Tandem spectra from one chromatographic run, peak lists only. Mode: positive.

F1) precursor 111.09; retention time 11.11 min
# m/z,I
102.9565,1
111.0919,100

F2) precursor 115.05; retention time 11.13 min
# m/z,I
115.0503,70
115.0755,37
115.0871,30
115.0949,100
115.1230,8

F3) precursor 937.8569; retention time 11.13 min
# m/z,I
197.0117,14
198.9908,11
213.0062,26
214.9856,34
229.0012,100
230.9811,8
232.9963,16
247.0116,25
248.9911,9
937.8553,14

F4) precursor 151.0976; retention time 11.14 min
# m/z,I
107.0857,9
109.0763,7
110.0715,48
111.0793,73
124.0870,13
134.0713,10
151.0977,100

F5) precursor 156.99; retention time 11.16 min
# m/z,I
115.9643,100
133.9745,16

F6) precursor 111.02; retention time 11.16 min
# m/z,I
110.0715,4
111.0552,1
111.0677,3
111.0919,100

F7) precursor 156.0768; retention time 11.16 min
# m/z,I
115.9642,100
133.9746,18

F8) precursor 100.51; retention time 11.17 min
# m/z,I
100.0397,3
100.0510,8
100.0760,100
100.1124,5
100.9570,1

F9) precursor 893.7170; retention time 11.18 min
# m/z,I
109.1015,5
301.2134,6
319.2237,17
575.4990,8
597.4849,12
613.4798,35
637.4794,32
893.7188,100

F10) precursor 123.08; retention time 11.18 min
# m/z,I
101.8991,3
116.9459,3
123.0796,100

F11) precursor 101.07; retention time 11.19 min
# m/z,I
101.0349,65
101.0713,100
101.0793,16
101.1076,25

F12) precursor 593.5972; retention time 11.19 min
# m/z,I
309.3258,23
310.3098,100
327.3363,12

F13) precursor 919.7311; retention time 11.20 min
# m/z,I
123.1175,3
301.2126,6
319.2229,18
320.2280,2
321.2388,2
339.2885,2
343.8423,2
599.5065,2
601.5201,7
623.5028,10
637.4791,33
638.4844,5
639.4935,43
782.9885,2
919.7339,100

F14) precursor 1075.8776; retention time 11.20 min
# m/z,I
171.0138,27
197.0115,21
198.9908,13
213.0063,35
214.9855,29
229.0010,100
230.9799,5
232.9965,15
240.9836,11
247.0111,31
254.9613,7
254.9985,18
267.0896,15
268.9772,14
281.1041,15
283.0847,13
297.1006,14
299.0797,5
325.0782,22
339.0937,6
409.1724,5
435.2783,16
601.4835,52
769.6805,22

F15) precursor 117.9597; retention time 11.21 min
# m/z,I
100.1123,100
117.9596,11

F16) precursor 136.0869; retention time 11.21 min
# m/z,I
107.0601,1
109.0108,2
109.0762,30
119.0605,8
121.0639,2
136.0868,100

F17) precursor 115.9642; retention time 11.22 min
# m/z,I
110.1355,12
115.9642,100

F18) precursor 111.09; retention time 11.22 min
# m/z,I
102.9565,1
111.0919,100

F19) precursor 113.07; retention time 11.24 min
# m/z,I
106.9491,4
113.0713,100

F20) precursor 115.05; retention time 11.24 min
# m/z,I
115.0504,66
115.0753,27
115.0869,37
115.0949,100
115.1232,21

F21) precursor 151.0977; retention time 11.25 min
# m/z,I
107.0857,13
109.0648,4
109.0764,8
110.0715,51
111.0793,79
124.0869,14
134.0709,10
151.0976,100

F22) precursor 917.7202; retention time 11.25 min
# m/z,I
109.1015,5
319.2239,55
599.5015,9
621.4885,9
637.4791,100
917.7189,100

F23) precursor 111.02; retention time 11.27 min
# m/z,I
110.0715,6
111.0446,1
111.0554,2
111.0677,2
111.0919,100

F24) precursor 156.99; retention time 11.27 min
# m/z,I
115.9642,100
133.9744,20

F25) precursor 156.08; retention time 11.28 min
# m/z,I
110.0716,100
114.0664,15
139.0739,21
156.0791,8

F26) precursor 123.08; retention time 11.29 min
# m/z,I
107.4546,4
123.0794,100

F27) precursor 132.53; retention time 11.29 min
# m/z,I
100.0144,6
101.0112,5
113.9642,6
115.9640,7
116.9731,5
117.9596,100
118.9676,22

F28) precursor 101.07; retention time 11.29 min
# m/z,I
101.0349,61
101.0713,100
101.0792,17
101.1077,28

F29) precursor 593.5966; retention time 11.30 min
# m/z,I
309.3260,23
310.3098,100
327.3365,11

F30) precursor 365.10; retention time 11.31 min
# m/z,I
185.0419,42
203.0523,100
365.1027,78

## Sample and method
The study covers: Homo sapiens, Felis catus
MS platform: qExactive
This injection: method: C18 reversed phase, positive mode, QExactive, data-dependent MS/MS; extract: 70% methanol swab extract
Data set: Fermentation Festival Samples GNPS
Keywords: Fermentation
